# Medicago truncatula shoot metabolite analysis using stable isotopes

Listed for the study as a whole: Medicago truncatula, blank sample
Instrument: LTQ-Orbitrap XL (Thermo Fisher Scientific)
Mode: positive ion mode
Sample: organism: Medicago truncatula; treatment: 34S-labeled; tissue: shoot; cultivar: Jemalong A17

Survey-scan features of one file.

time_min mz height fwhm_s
21.70 541.250 1.0e5 10
21.70 186.547 1.0e5 13
21.73 423.163 5.7e5 7
21.73 439.128 3.4e5 9
21.73 401.181 2.5e5 9
21.73 402.140 2.4e5 9
21.73 506.224 1.7e5 9
21.73 471.187 1.5e5 9
21.73 485.134 1.4e5 9
21.76 163.133 4.9e5 11
21.79 369.152 6.6e5 9
21.79 167.107 2.9e5 11
21.79 185.117 2.9e5 9
21.79 213.576 1.9e5 9
21.79 121.101 1.5e5 9
21.79 385.187 1.4e5 15
21.79 721.319 1.2e5 7
21.82 343.127 5.9e5 9
21.82 303.134 4.9e5 9
21.82 651.267 4.2e5 9
21.82 200.563 2.9e5 9
21.82 417.118 2.1e5 7
21.82 623.272 1.5e5 7
21.82 667.307 1.4e5 7
21.82 663.264 1.2e5 7
21.82 209.568 1.2e5 9
21.85 572.188 6.0e5 7
21.85 228.087 1.0e5 11
21.88 512.203 3.5e5 11
21.88 405.151 2.5e5 9
21.88 469.265 1.6e5 9
21.88 410.106 1.4e5 7
21.88 374.145 1.2e5 9
21.88 370.114 1.2e5 9
21.88 732.298 1.1e5 9
21.88 184.097 1.0e5 9
21.91 861.189 2.1e5 8
21.91 516.198 1.8e5 8
21.95 549.125 5.9e5 10
21.95 428.213 5.8e5 8
21.95 393.176 4.7e5 10
21.95 433.169 3.7e5 8
21.95 337.113 2.4e5 8
21.95 452.213 1.3e5 8
21.95 708.254 1.2e5 8
21.95 225.070 1.2e5 8
21.95 355.173 1.1e5 10
21.95 153.128 1.0e5 10
21.98 329.160 5.9e5 8
21.98 624.287 2.4e5 8
21.98 347.171 1.6e5 10
21.98 445.171 1.6e5 10
21.98 336.192 1.0e5 8
21.98 323.161 1.0e5 11
22.02 408.187 2.2e5 11
22.02 355.139 2.0e5 11
22.02 418.171 1.8e5 13
22.02 413.142 1.4e5 11
22.02 188.128 1.2e5 9
22.02 569.199 1.1e5 9
22.02 423.127 9.7e4 13
22.05 492.245 6.5e5 11
22.05 621.237 3.8e5 9
22.05 475.218 3.7e5 11
22.05 319.105 3.0e5 9
22.05 471.135 2.7e5 9
22.05 457.207 2.6e5 13
22.05 497.200 2.5e5 11
22.05 339.092 2.4e5 9
22.05 546.209 2.2e5 9
22.05 519.317 1.4e5 11
22.05 321.082 1.1e5 9
22.09 574.204 1.6e5 11
22.09 693.237 1.2e5 9
22.13 371.207 2.7e5 8
22.13 209.154 2.2e5 15
22.13 538.229 1.6e5 10
22.13 548.307 1.2e5 8
22.13 857.418 1.2e5 8
22.13 191.143 9.9e4 13
22.16 433.168 5.5e5 10
22.16 469.182 4.4e5 10
22.16 544.230 2.3e5 10
22.16 486.209 2.1e5 10
22.16 147.138 1.7e5 16
22.16 355.124 1.2e5 10
22.16 491.164 1.2e5 15
22.16 973.465 1.1e5 8
22.16 810.265 1.1e5 8
22.16 305.077 9.7e4 8
22.19 476.192 6.6e5 8
22.19 314.139 5.6e5 8
22.19 428.213 3.7e5 10
22.19 498.174 2.6e5 10
22.19 521.250 1.2e5 8
22.19 493.219 1.0e5 8
22.22 425.202 2.7e5 10
22.22 373.150 1.6e5 10
22.26 455.249 5.5e5 8
22.26 472.276 5.2e5 10
22.26 473.202 5.0e5 24
22.26 399.187 3.3e5 8
22.26 477.231 1.6e5 8
22.26 579.135 1.4e5 10
22.26 247.102 1.3e5 8
22.26 450.197 1.1e5 10
22.26 713.304 1.0e5 13
22.29 217.073 6.7e5 11
22.29 634.308 3.9e5 7
22.29 231.050 2.4e5 11
22.29 249.061 2.1e5 11
22.29 433.139 2.1e5 11
22.29 617.281 1.7e5 7
22.29 806.403 1.7e5 10
22.29 618.149 1.3e5 7
22.29 639.263 1.3e5 7
22.29 789.376 1.3e5 10
22.29 380.192 1.1e5 9
22.29 359.170 1.1e5 11
22.29 440.249 1.0e5 11
22.29 129.128 1.0e5 20
22.29 455.228 1.0e5 7
22.32 343.127 3.3e5 10
22.32 603.229 3.0e5 7
22.32 714.334 2.7e5 7
22.32 697.308 1.9e5 10
22.32 182.081 1.8e5 10
22.32 674.176 1.7e5 10
22.32 715.328 1.6e5 9
22.32 679.370 1.4e5 9
22.32 455.192 1.3e5 11
22.32 858.449 1.3e5 9
22.32 303.134 1.2e5 13
22.32 200.563 1.2e5 7
22.32 517.317 1.1e5 9
22.32 461.108 1.0e5 7
22.32 127.039 9.8e4 13
22.32 218.550 9.6e4 10
22.35 379.100 3.8e5 10
22.35 289.176 1.9e5 10
22.35 522.291 1.6e5 10
22.35 371.207 1.5e5 10
22.35 198.036 1.4e5 10
22.35 447.129 1.3e5 10
22.35 872.429 1.1e5 8
22.38 405.130 2.3e5 8
22.38 419.192 1.0e5 10
22.42 517.171 3.5e5 8
22.42 305.150 3.0e5 10
22.42 552.208 2.4e5 8
22.42 609.146 2.1e5 11
22.42 355.118 1.4e5 8
22.45 383.182 1.3e5 9
22.49 492.245 2.8e5 11
22.49 209.154 1.7e5 13
22.49 475.218 1.6e5 9
22.49 497.200 1.3e5 11
22.53 544.230 3.4e5 9
22.53 709.198 2.7e5 9
22.53 359.132 2.6e5 11
22.53 548.225 2.2e5 9
22.53 512.203 1.4e5 9
22.56 366.176 6.6e5 9
22.56 354.176 5.0e5 11
22.56 371.132 3.2e5 9
22.56 272.110 3.0e5 9
22.56 214.565 1.7e5 9
22.56 208.565 1.7e5 11
22.56 373.223 1.2e5 9
22.56 366.213 1.1e5 9
22.56 477.140 1.1e5 9
22.60 393.176 5.7e5 11
22.60 1089.513 1.8e5 11
22.60 145.122 1.8e5 11
22.60 1124.550 1.5e5 9
22.60 573.239 1.5e5 11
22.64 521.333 1.3e5 7
22.67 412.182 3.4e5 11
22.67 181.123 2.6e5 13
22.67 783.178 2.2e5 11
22.67 417.137 1.5e5 11
22.67 530.214 1.5e5 11
22.67 306.191 1.2e5 24
22.71 175.039 1.1e5 9
22.75 445.171 2.7e5 11
22.75 462.198 1.3e5 11
22.75 299.160 1.2e5 9
22.75 495.184 1.1e5 13
22.75 490.229 1.0e5 21
22.75 234.076 9.6e4 9
22.78 473.202 4.4e5 13
22.78 455.192 2.5e5 13
22.78 957.470 2.2e5 9
22.78 769.198 1.5e5 9
22.78 613.307 1.0e5 13
22.82 379.150 6.4e5 9
22.82 384.187 2.4e5 9
22.82 391.194 1.8e5 9
22.82 989.497 1.5e5 18
22.82 665.246 1.4e5 11
